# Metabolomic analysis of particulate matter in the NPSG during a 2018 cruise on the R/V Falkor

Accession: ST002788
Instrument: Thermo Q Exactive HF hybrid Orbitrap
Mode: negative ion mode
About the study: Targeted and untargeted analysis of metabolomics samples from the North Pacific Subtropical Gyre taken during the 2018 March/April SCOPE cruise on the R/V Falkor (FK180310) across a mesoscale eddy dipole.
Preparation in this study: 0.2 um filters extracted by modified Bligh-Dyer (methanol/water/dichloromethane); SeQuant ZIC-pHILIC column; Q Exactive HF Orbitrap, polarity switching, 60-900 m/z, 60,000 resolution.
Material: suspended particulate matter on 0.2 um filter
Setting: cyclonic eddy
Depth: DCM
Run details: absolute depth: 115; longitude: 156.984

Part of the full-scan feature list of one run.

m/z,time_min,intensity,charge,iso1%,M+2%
60.870,14.54,6.2e5,-,-,-
240.871,14.54,1.1e5,-,-,-
213.089,14.54,9.5e4,-,-,-
99.044,14.56,2.5e5,-,-,-
227.363,14.56,2.0e5,-,-,-
243.124,14.56,1.2e5,-,-,-
97.065,14.57,1.2e5,-,-,-
94.963,14.57,1.2e5,-,-,-
183.067,14.57,9.4e4,-,-,-
134.035,14.60,6.3e5,-,-,-
171.067,14.60,5.1e5,-,-,-
149.046,14.60,3.0e5,-,-,-
162.067,14.60,2.8e5,-,-,-
160.051,14.60,2.3e5,-,-,-
146.035,14.60,2.0e5,-,-,-
144.056,14.60,1.9e5,-,-,-
216.089,14.60,1.7e5,-,-,-
184.062,14.60,1.7e5,-,-,-
89.013,14.60,1.6e5,-,-,-
61.010,14.60,1.3e5,-,-,-
190.073,14.60,1.1e5,-,-,-
194.905,14.60,1.1e5,-,-,-
187.097,14.60,1.0e5,-,-,-
127.897,14.60,7.6e4,-,-,-
60.967,14.62,2.5e5,-,-,-
61.004,14.65,1.6e5,-,-,-
133.040,14.66,1.8e5,-,-,-
210.078,14.66,1.1e5,-,-,-
128.034,14.66,1.0e5,-,-,-
191.056,14.69,1.2e5,-,-,-
119.024,14.71,1.5e5,-,-,-
172.062,14.71,1.2e5,-,-,-
119.060,14.71,1.2e5,-,-,-
60.957,14.73,2.5e5,-,-,-
60.869,14.74,5.0e5,-,-,-
227.365,14.74,2.0e5,-,-,-
90.009,14.76,3.6e5,-,-,-
61.027,14.77,2.6e5,-,-,-
134.960,14.77,1.2e5,-,-,-
184.007,14.77,8.7e4,-,-,-
